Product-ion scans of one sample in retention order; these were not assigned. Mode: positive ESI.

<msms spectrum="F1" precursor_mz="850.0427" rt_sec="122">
<masses>808.0048 809.0140 675.9871 543.9570 411.9503 248.9209 451.9634 655.9838 236.9693 228.9060</masses>
<heights>100 18 16 13 8 7 6 5 5 5</heights>
</msms>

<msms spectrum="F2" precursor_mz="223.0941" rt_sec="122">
<masses>223.0946 146.0755 164.1105 183.0670 177.0581 217.9749 139.0389 180.1553 184.0718 210.1696</masses>
<heights>100 14 13 11 10 10 9 8 7 6</heights>
</msms>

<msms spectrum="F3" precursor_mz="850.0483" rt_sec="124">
<masses>808.0023 850.0503 809.0031 563.9742 543.9612 675.9764 299.9084 431.9397 509.5296 328.9503</masses>
<heights>100 40 27 11 10 8 7 7 6 6</heights>
</msms>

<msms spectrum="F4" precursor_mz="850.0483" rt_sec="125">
<masses>807.9995 850.0413 808.9984 543.9666 675.9783 411.9380 810.0179 655.9689 563.9640 359.9369</masses>
<heights>100 45 20 11 10 8 8 7 6 5</heights>
</msms>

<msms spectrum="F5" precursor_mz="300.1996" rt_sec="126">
<masses>283.1743 284.1760 133.0860 285.1207 265.1394 123.0468 209.0794 258.2486 240.1512 97.0295</masses>
<heights>100 25 14 8 6 6 6 5 5 5</heights>
</msms>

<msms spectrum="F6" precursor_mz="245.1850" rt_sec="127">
<masses>245.1823 229.1468 227.1314 211.1354 86.0967 132.0252 192.1478 243.1208 109.1004 200.1637</masses>
<heights>100 28 25 23 19 18 16 14 13 12</heights>
</msms>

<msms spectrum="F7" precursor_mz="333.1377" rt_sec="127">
<masses>167.0703 137.0580 149.0575 275.1095 205.1170 103.0538 316.1337 251.1613 297.1609 221.0661</masses>
<heights>100 55 28 16 12 11 11 10 9 9</heights>
</msms>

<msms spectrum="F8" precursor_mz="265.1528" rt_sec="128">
<masses>265.1565 249.1062 205.0935 253.1667 166.0835 218.1721 240.0957 159.0856 249.1480 253.1367</masses>
<heights>100 27 23 23 22 22 21 18 18 14</heights>
</msms>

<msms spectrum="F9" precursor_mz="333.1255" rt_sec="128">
<masses>167.0697 149.0597 137.0598 177.0501 245.1541 133.1053 207.0400 165.0738 269.0765 118.0878</masses>
<heights>100 60 58 38 36 33 30 30 30 29</heights>
</msms>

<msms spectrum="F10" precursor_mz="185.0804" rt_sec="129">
<masses>185.0764 153.0512 154.0554 181.9502 155.0329 167.0696 125.0559 170.0583</masses>
<heights>100 36 20 11 8 8 6 6</heights>
</msms>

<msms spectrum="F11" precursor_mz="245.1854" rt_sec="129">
<masses>245.1885 211.1353 86.1005 229.1336 204.1305 99.0462 127.0370</masses>
<heights>100 30 24 17 12 11 10</heights>
</msms>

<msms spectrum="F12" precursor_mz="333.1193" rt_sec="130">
<masses>167.0696 149.0576 137.0623 168.0682 225.1050 262.9466 188.1413 240.0641 174.1373 271.0540</masses>
<heights>100 64 40 19 17 17 16 15 14 13</heights>
</msms>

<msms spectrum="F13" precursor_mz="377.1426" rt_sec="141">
<masses>377.1392 319.1337 219.0613 209.0259 233.1385 255.1620 149.0574 301.2206 160.0619 265.1750</masses>
<heights>100 14 5 5 4 4 4 4 4 4</heights>
</msms>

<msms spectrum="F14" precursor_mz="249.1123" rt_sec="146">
<masses>249.1111 231.0988 213.1115 239.1250 169.0620 163.0768 138.0969 190.0578 221.1162 120.0826</masses>
<heights>100 11 9 7 7 7 7 6 5 5</heights>
</msms>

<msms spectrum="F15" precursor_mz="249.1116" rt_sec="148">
<masses>249.1140 159.0802 231.1072 187.0754 188.0819 205.0748 219.0220 159.1089 191.0575 153.1372</masses>
<heights>100 10 9 8 5 5 5 4 4 4</heights>
</msms>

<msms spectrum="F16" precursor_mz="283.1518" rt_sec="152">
<masses>283.1500 265.1457 247.1334 281.1354 243.2394 111.0375 213.1752 257.2542 240.1273 196.0699</masses>
<heights>100 18 9 8 6 5 5 5 5 4</heights>
</msms>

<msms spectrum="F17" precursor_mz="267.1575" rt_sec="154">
<masses>267.1549 249.1124 187.0747 204.0759 173.0657 171.1152 250.1189 249.1444 159.0836 216.0800</masses>
<heights>100 67 9 6 6 6 5 5 4 4</heights>
</msms>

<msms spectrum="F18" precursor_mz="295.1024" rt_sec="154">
<masses>277.0920 133.0458 277.2137 192.1017 116.0667 217.0653 277.1330 233.1183 259.0743 99.0772</masses>
<heights>100 89 73 72 70 65 62 57 54 50</heights>
</msms>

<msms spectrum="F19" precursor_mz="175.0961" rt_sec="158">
<masses>175.0981 157.0875 111.0838 112.0862 95.0858 157.1244</masses>
<heights>100 36 20 11 7 3</heights>
</msms>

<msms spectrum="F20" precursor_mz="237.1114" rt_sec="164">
<masses>192.1011 219.0991 120.0799 189.0907 166.0872 220.1025 189.1439 169.0638 174.0679 103.0555</masses>
<heights>100 69 41 19 17 14 11 11 10 10</heights>
</msms>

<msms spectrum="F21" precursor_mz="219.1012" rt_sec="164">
<masses>219.1037 189.0919 159.0813 174.0658 201.0898 183.1016 177.0829 131.0846 111.0775 191.1588</masses>
<heights>100 31 27 24 13 11 10 9 8 8</heights>
</msms>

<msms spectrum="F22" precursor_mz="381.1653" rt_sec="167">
<masses>381.1641 363.1554 233.1201 346.1801 303.1320 379.1721 319.0896 345.1375 364.1886 346.1525</masses>
<heights>100 27 13 12 11 11 11 9 9 9</heights>
</msms>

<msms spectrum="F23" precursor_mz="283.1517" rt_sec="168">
<masses>283.1540 265.1467 123.0410 243.2369 187.1115 264.2632 281.1438 181.0519 183.1018 120.0825</masses>
<heights>100 25 21 17 14 12 11 11 9 9</heights>
</msms>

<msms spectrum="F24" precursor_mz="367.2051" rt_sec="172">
<masses>367.2042 365.2002 365.1360 236.1415 218.1259 351.2085 349.1909 206.0573 186.1078 295.1541</masses>
<heights>100 30 28 17 13 13 11 10 10 10</heights>
</msms>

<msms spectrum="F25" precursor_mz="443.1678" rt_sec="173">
<masses>443.1708 247.1324 293.1409 185.0849 120.0704 303.0840 441.2385 213.1649 409.1740 275.1232</masses>
<heights>100 38 18 17 14 13 13 13 13 12</heights>
</msms>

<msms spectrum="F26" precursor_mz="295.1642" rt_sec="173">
<masses>295.1633 236.0805 277.1145 293.1485 251.1061 255.0930 97.0610 208.0688 206.1315 278.1304</masses>
<heights>100 16 15 14 14 13 12 12 11 11</heights>
</msms>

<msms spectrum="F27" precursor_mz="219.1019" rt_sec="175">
<masses>219.1029 201.0930 186.0651 189.0867 174.0693 173.0638 156.0665 158.0730 158.1208 163.0730</masses>
<heights>100 19 17 15 12 9 9 8 6 6</heights>
</msms>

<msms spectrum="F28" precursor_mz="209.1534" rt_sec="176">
<masses>209.1558 133.0975 175.1211 191.1163 191.1532 99.0884 182.9785 106.0760 203.0592 151.1089</masses>
<heights>100 22 19 18 18 16 14 14 14 13</heights>
</msms>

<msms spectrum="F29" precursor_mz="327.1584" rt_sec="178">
<masses>327.1617 163.0754 133.0637 325.1941 137.0622 295.1288 283.1293 125.0548 296.1337 309.2083</masses>
<heights>100 78 28 26 16 16 11 10 10 10</heights>
</msms>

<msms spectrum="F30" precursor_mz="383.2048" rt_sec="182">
<masses>383.2037 381.1903 267.1192 96.0164 364.2164 328.6511 107.0513 89.0585 160.1174 285.1445</masses>
<heights>100 49 37 28 27 26 25 24 23 23</heights>
</msms>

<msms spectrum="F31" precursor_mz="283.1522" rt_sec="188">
<masses>283.1501 265.2523 183.1000 247.1392 224.0844 110.0673 188.1071 221.1078 246.2283 281.1310</masses>
<heights>100 26 21 21 20 19 16 16 15 15</heights>
</msms>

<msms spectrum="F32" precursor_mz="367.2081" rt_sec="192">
<masses>367.2117 365.1931 333.2146 223.1396 185.1330 349.1787 155.1090 285.0679 211.1295 347.2095</masses>
<heights>100 38 12 12 11 10 10 10 9 9</heights>
</msms>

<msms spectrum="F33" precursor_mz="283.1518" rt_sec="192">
<masses>283.1493 247.2472 141.0896 111.0420 229.1029 240.2294 246.1638 267.1609 271.2353 225.1085</masses>
<heights>100 18 17 17 15 13 13 13 12 12</heights>
</msms>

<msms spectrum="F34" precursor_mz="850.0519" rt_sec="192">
<masses>808.0005 675.9836 808.9968 353.1076 563.9645 291.1302 205.0430 236.9610 289.9949 400.1945</masses>
<heights>100 19 17 7 6 6 6 5 5 5</heights>
</msms>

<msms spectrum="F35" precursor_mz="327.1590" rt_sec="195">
<masses>327.1620 325.1925 137.0584 309.1660 309.2020 251.2016 252.1997 107.0804 220.0916 95.0874</masses>
<heights>100 88 53 43 42 39 39 33 31 31</heights>
</msms>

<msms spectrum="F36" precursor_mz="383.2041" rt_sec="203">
<masses>381.2235 383.2022 365.1920 345.1981 268.1223 327.1507 311.1534 115.0737 215.1329 365.2254</masses>
<heights>100 39 20 18 17 17 17 16 16 16</heights>
</msms>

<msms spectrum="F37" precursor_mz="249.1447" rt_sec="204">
<masses>249.1487 213.1199 127.1140 95.0895 107.0888 233.0880 191.1028 172.1200 95.8795 247.1729</masses>
<heights>100 9 9 8 8 8 8 7 6 6</heights>
</msms>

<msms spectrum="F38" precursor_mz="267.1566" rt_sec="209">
<masses>267.1530 265.1494 129.0956 169.1164 210.1516 251.0172 203.0515 249.1091 251.2309 97.0642</masses>
<heights>100 31 17 11 10 10 9 8 8 7</heights>
</msms>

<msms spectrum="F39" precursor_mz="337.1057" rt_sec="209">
<masses>335.1785 337.1070 297.1390 321.2228 93.0693 139.0806 175.1188 235.0986 301.1677 238.1314</masses>
<heights>100 95 26 26 23 21 20 20 19 17</heights>
</msms>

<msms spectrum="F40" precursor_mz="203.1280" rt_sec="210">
<masses>203.1318 127.0786 105.0747 140.1162</masses>
<heights>100 19 10 9</heights>
</msms>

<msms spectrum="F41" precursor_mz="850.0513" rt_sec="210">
<masses>808.0054 850.0443 809.0003 655.9741 675.9749 695.9854 317.9431 167.0717 543.9755 299.9255</masses>
<heights>100 42 27 13 12 10 10 9 9 8</heights>
</msms>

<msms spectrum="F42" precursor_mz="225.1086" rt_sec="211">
<masses>225.1060 133.0637 93.0762 111.0770 149.0986 169.1227</masses>
<heights>100 15 14 12 11 3</heights>
</msms>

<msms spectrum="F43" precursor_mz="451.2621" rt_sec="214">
<masses>451.2683 449.2469 449.2808 125.0976 192.1367 139.0525 449.3150 376.1908 169.1234 351.2110</masses>
<heights>100 31 10 8 8 7 7 7 7 6</heights>
</msms>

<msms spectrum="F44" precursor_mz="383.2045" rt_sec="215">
<masses>383.2016 381.1880 281.1317 347.1151 207.0951 153.0948 215.1368 167.0696 127.0730 348.2296</masses>
<heights>100 18 18 18 17 17 16 15 15 14</heights>
</msms>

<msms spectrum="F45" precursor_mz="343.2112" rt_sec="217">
<masses>221.1213 243.1663 181.0480 163.0771 325.1929 177.0910 273.1825 291.1972 325.0922 141.0877</masses>
<heights>100 80 77 63 60 57 52 49 47 40</heights>
</msms>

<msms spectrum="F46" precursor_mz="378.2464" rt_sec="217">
<masses>343.2202 202.1343 240.0782 339.1541 216.1332 187.0552 151.0365 215.1214 191.1423 291.1557</masses>
<heights>100 65 60 46 44 41 39 39 38 38</heights>
</msms>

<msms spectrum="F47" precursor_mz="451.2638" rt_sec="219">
<masses>451.2624 449.2488 449.1996 435.2834 175.0864 291.1941 209.0903 299.0525 431.2180 449.3206</masses>
<heights>100 34 16 12 9 9 9 9 9 8</heights>
</msms>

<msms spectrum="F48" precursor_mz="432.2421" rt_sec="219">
<masses>293.2112 235.0846 249.0896 413.2611 196.0829 381.2472 174.1424 133.0688 111.0801 385.2230</masses>
<heights>100 66 52 52 46 45 43 43 42 42</heights>
</msms>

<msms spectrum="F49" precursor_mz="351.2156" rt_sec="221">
<masses>349.1958 349.1617 212.1271 193.1209 207.0957 99.0427 167.1132 307.2126 333.2126 169.1291</masses>
<heights>100 56 33 32 30 27 26 25 25 25</heights>
</msms>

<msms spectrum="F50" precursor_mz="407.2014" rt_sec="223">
<masses>407.1998 405.1916 405.2256 373.2383 205.1202 143.1041 149.0946 275.1688 387.2104 165.0927</masses>
<heights>100 27 24 14 13 12 10 10 10 10</heights>
</msms>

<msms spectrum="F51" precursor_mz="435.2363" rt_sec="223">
<masses>435.2388 433.2198 133.0692 408.1848 327.1577 137.0598 151.0461 356.0948 399.2426 209.1300</masses>
<heights>100 53 23 22 20 19 19 19 19 18</heights>
</msms>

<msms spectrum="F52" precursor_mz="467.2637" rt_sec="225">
<masses>465.2502 267.1289 267.1510 405.2289 185.1171 349.1855 273.1884 291.2097 219.1532 197.1555</masses>
<heights>100 49 45 30 26 26 26 25 25 24</heights>
</msms>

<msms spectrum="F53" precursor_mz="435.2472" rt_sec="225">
<masses>433.2153 433.2530 307.1693 291.1927 123.0494 417.1806 226.0908 346.1259 192.0606 195.0716</masses>
<heights>100 80 42 41 37 35 34 33 32 31</heights>
</msms>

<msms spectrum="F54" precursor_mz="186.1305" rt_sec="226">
<masses>163.1141 164.1148 108.0813 155.1065 181.9504 145.0977</masses>
<heights>100 41 21 19 17 17</heights>
</msms>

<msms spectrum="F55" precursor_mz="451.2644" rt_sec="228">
<masses>451.2647 449.2573 449.2069 237.1041 299.0997 433.2501 161.0551 167.1063 176.1102 327.1883</masses>
<heights>100 26 21 20 13 11 10 9 9 8</heights>
</msms>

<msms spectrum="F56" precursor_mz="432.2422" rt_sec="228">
<masses>432.2396 385.1496 393.1433 415.2137 195.0756 386.2377 311.2209 413.1835 185.0830 370.2261</masses>
<heights>100 42 36 35 34 30 29 28 26 26</heights>
</msms>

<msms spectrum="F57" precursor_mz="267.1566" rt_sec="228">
<masses>231.1371 249.1532 251.2443 248.1410 171.1149 250.1735 129.0890 206.0834 172.0791 196.1170</masses>
<heights>100 55 51 46 40 38 37 34 29 26</heights>
</msms>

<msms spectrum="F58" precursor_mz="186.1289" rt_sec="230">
<masses>186.1312 163.1121 145.1040 169.1250 181.1174 164.1146 172.0467 149.0991</masses>
<heights>100 73 38 32 23 22 13 5</heights>
</msms>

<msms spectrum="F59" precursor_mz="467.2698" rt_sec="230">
<masses>467.2681 465.2613 251.1244 139.0505 251.0941 349.1980 409.2270 464.2972 449.2666 162.0646</masses>
<heights>100 46 17 14 12 11 11 10 9 9</heights>
</msms>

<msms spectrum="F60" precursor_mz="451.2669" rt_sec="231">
<masses>451.2665 449.2534 393.2210 185.0815 335.1777 419.2063 433.2606 97.0300 253.1935 179.0643</masses>
<heights>100 36 19 13 13 11 10 10 10 9</heights>
</msms>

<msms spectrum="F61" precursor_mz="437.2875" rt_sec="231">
<masses>437.2879 435.2772 435.2220 156.1047 233.0778 125.0564 211.1473 338.0770 151.0370 265.1432</masses>
<heights>100 28 20 8 8 7 7 6 6 6</heights>
</msms>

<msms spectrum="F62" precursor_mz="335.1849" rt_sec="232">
<masses>333.1754 167.0695 324.1898 95.0860 278.1809 293.1320 195.1892 151.1069 161.0519 168.0692</masses>
<heights>100 99 86 85 84 82 77 75 75 73</heights>
</msms>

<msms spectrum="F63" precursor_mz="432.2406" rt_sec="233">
<masses>432.2401 240.1027 177.0467 181.0475 251.2144 212.1141 286.1052 293.2261 302.1479 217.0519</masses>
<heights>100 27 21 21 17 16 15 15 15 15</heights>
</msms>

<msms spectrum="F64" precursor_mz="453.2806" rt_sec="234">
<masses>251.1605 451.2669 252.1674 225.1106 453.2758 451.2245 183.1039 292.1749 279.1572 226.1137</masses>
<heights>100 33 24 18 15 13 11 9 8 8</heights>
</msms>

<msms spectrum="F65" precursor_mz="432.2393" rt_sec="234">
<masses>432.2356 417.2470 312.2219 211.1752 267.2084 271.1980 416.2588 95.0484 180.1064 167.0682</masses>
<heights>100 36 35 34 33 32 31 30 30 30</heights>
</msms>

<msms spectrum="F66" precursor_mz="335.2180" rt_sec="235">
<masses>335.2163 167.0695 297.1391 316.1599 169.1223 203.1428 176.0055 277.1765 188.0686 267.0907</masses>
<heights>100 26 21 18 17 16 16 16 15 14</heights>
</msms>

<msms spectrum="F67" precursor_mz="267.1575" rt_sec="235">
<masses>249.1512 141.0934 139.0736 121.1013 172.1157 110.0944 173.1296 184.0554 243.1357 199.1102</masses>
<heights>100 90 79 67 64 58 56 54 54 52</heights>
</msms>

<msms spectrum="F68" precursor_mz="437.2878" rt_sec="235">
<masses>437.2844 435.2816 435.2356 435.2621 167.0665 99.0453 257.1205 377.2361 335.2317 137.0621</masses>
<heights>100 37 36 35 23 16 16 12 11 10</heights>
</msms>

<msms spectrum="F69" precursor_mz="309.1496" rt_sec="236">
<masses>235.0769 95.0849 151.1117 175.1481 307.1890 117.0885 125.0573 307.1490 291.1937 186.1356</masses>
<heights>100 82 77 63 51 50 48 47 46 43</heights>
</msms>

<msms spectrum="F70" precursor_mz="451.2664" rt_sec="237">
<masses>451.2654 449.2447 335.1898 433.2638 300.0961 253.0964 434.2646 349.1565 235.1235 389.2220</masses>
<heights>100 29 11 10 8 7 7 7 7 7</heights>
</msms>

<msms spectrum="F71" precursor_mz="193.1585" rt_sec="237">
<masses>193.1619 175.1483 161.0620 93.0717 151.1220 152.0511</masses>
<heights>100 50 32 17 15 13</heights>
</msms>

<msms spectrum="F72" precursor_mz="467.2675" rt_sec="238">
<masses>467.2697 251.1223 465.2720 449.2529 450.2536 351.1679 293.1450 432.2787 149.0589 252.1361</masses>
<heights>100 39 33 13 13 12 11 8 8 8</heights>
</msms>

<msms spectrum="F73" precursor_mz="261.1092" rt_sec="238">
<masses>261.1075 203.1310 207.0977 175.1465 227.0547 200.2012 259.2006 193.0592 253.0399 213.1923</masses>
<heights>100 12 7 6 6 5 5 4 4 2</heights>
</msms>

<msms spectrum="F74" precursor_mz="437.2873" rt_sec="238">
<masses>437.2866 435.2689 251.1674 189.1028 175.1204 93.0731 283.0888 435.1552 419.1992 421.2907</masses>
<heights>100 18 6 3 3 3 3 3 3 3</heights>
</msms>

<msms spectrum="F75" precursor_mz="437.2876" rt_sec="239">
<masses>437.2853 435.2700 435.2331 249.1133 204.0979 213.1224 173.1279 171.0805 163.1541 435.1545</masses>
<heights>100 52 22 10 8 8 7 7 7 6</heights>
</msms>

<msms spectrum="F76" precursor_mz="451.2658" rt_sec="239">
<masses>451.2660 335.1818 449.2526 394.2365 433.2668 186.0672 410.2083 165.0824 393.2191 245.1321</masses>
<heights>100 27 25 13 12 9 9 9 9 8</heights>
</msms>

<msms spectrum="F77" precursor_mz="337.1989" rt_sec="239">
<masses>337.2006 335.2142 125.0980 164.1068 231.1431 145.0989 175.1061 121.1048 235.1711 213.1048</masses>
<heights>100 12 8 7 7 7 7 6 6 6</heights>
</msms>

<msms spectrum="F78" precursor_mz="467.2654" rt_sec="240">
<masses>467.2706 465.2580 251.1194 449.2620 293.1334 431.2538 233.1137 395.2641 450.2611 289.1609</masses>
<heights>100 16 16 15 9 5 5 4 4 4</heights>
</msms>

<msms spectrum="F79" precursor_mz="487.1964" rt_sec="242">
<masses>325.1429 326.1462 261.1115 327.1437 178.0650 177.0560 262.1101 185.0953 485.2354 192.0778</masses>
<heights>100 16 14 6 6 5 5 4 4 4</heights>
</msms>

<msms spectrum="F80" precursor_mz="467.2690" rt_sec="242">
<masses>467.2659 449.2596 465.2514 121.0402 251.1238 309.1640 261.1080 139.0549 262.1182 325.1604</masses>
<heights>100 24 20 13 13 12 10 8 6 6</heights>
</msms>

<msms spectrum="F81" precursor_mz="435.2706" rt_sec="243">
<masses>435.2708 433.2574 433.2350 347.1862 399.2552 279.1565 213.1064 177.0521 267.0944 197.0757</masses>
<heights>100 17 15 9 6 6 6 5 5 5</heights>
</msms>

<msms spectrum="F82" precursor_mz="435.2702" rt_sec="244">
<masses>435.2693 433.2644 240.1463 415.2647 165.0520 300.1595 265.1002 209.0786 274.1753 162.1116</masses>
<heights>100 19 7 7 6 6 5 5 5 5</heights>
</msms>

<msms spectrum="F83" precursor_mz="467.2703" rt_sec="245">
<masses>467.2727 465.2471 449.2646 251.1217 137.0614 291.1477 401.2690 243.1409 431.2759 261.1114</masses>
<heights>100 28 25 19 12 10 8 7 7 7</heights>
</msms>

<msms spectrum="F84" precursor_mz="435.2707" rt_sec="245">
<masses>435.2695 433.2558 159.1204 209.0807 274.1794 96.0874 259.1726 99.0798 267.1522 319.1540</masses>
<heights>100 11 8 7 5 4 4 4 4 4</heights>
</msms>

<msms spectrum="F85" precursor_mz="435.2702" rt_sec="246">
<masses>435.2669 433.2542 91.0516 433.3005 433.2220 417.2543 261.1118 417.1495 335.1899 193.1143</masses>
<heights>100 15 12 9 8 7 7 6 6 6</heights>
</msms>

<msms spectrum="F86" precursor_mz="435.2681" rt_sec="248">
<masses>435.2720 163.0746 433.2516 433.2143 417.2279 381.2384 233.1143 319.1573 207.1371 282.1935</masses>
<heights>100 13 12 8 8 8 8 6 6 6</heights>
</msms>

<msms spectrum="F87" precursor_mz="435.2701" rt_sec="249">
<masses>435.2661 433.2542 433.2227 418.2547 176.1043 220.0989 107.0814 123.0423 295.2219 320.1626</masses>
<heights>100 14 12 9 7 6 6 6 6 5</heights>
</msms>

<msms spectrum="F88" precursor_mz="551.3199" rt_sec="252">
<masses>549.2982 549.3724 335.1899 245.1339 353.2359 535.3193 193.0984 195.1044 351.1407 305.1645</masses>
<heights>100 42 37 33 30 26 26 23 23 22</heights>
</msms>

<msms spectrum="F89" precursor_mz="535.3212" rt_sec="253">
<masses>535.3218 533.3069 163.1106 477.2863 226.0801 420.2264 155.1061 343.1880 225.1465 410.1326</masses>
<heights>100 33 14 11 11 11 10 10 9 9</heights>
</msms>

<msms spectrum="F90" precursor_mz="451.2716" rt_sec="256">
<masses>451.2668 449.2562 245.1409 415.2430 227.0569 233.0775 207.1363 333.1715 227.1322 433.2563</masses>
<heights>100 49 23 22 21 18 15 13 13 11</heights>
</msms>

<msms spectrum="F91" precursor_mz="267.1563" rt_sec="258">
<masses>267.1554 249.1453 211.1136 227.1084 205.1145 213.1279 239.1648 251.1927 265.2097 123.1169</masses>
<heights>100 17 17 16 13 13 11 11 11 10</heights>
</msms>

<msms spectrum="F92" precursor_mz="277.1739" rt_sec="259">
<masses>217.1395 188.0684 161.0582 136.0798 277.1732 119.0881 199.1344 259.1647 107.0843 173.0936</masses>
<heights>100 32 29 26 24 24 23 19 19 19</heights>
</msms>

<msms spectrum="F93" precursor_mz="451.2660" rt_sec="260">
<masses>451.2668 449.2566 449.2098 432.2636 137.0931 251.1688 151.0398 448.2781 351.2135 410.2242</masses>
<heights>100 55 18 17 16 16 16 16 14 13</heights>
</msms>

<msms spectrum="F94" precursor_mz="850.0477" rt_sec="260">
<masses>808.0077 850.0429 543.9657 675.9792 563.9681 809.0065 299.1654 181.0490 189.1347 655.9758</masses>
<heights>100 40 13 13 13 12 12 11 11 11</heights>
</msms>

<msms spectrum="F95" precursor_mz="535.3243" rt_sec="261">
<masses>535.3215 533.3042 359.1432 193.1226 447.2969 517.1970 137.0586 326.2192 95.0861 231.0954</masses>
<heights>100 23 7 7 7 7 7 6 6 6</heights>
</msms>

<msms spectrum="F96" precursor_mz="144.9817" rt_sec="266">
<masses>144.9795 101.9884 103.9588 121.9672</masses>
<heights>100 30 30 17</heights>
</msms>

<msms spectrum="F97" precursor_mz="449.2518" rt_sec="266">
<masses>447.2328 447.2786 413.2218 97.0665 235.1772 349.2007 165.0937 197.1294 122.0718 217.0972</masses>
<heights>100 56 56 47 36 36 33 33 32 32</heights>
</msms>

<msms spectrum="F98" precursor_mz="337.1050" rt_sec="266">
<masses>335.1819 335.2131 322.1812 167.1056 275.1595 99.0793 225.1588 291.1891 107.0837 287.1102</masses>
<heights>100 92 71 67 65 62 62 62 58 57</heights>
</msms>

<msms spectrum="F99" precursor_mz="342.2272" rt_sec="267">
<masses>342.2231 193.1576 324.2180 323.1906 95.0856 326.2269 171.1013 81.0707 263.1979 269.1877</masses>
<heights>100 56 51 50 44 43 42 42 39 38</heights>
</msms>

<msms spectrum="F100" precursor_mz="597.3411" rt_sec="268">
<masses>255.2296 595.3474 256.2319 219.2104 163.0593 273.2420 595.2896 325.1457 595.2080 325.1260</masses>
<heights>100 30 29 25 23 15 14 12 12 11</heights>
</msms>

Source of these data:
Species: Homo sapiens
MS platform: maXis
Preparation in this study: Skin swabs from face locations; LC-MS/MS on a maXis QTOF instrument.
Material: facial skin swab
Time: day 1, 24 hours after first use
Treatment: Colgate facial cleanser
Project: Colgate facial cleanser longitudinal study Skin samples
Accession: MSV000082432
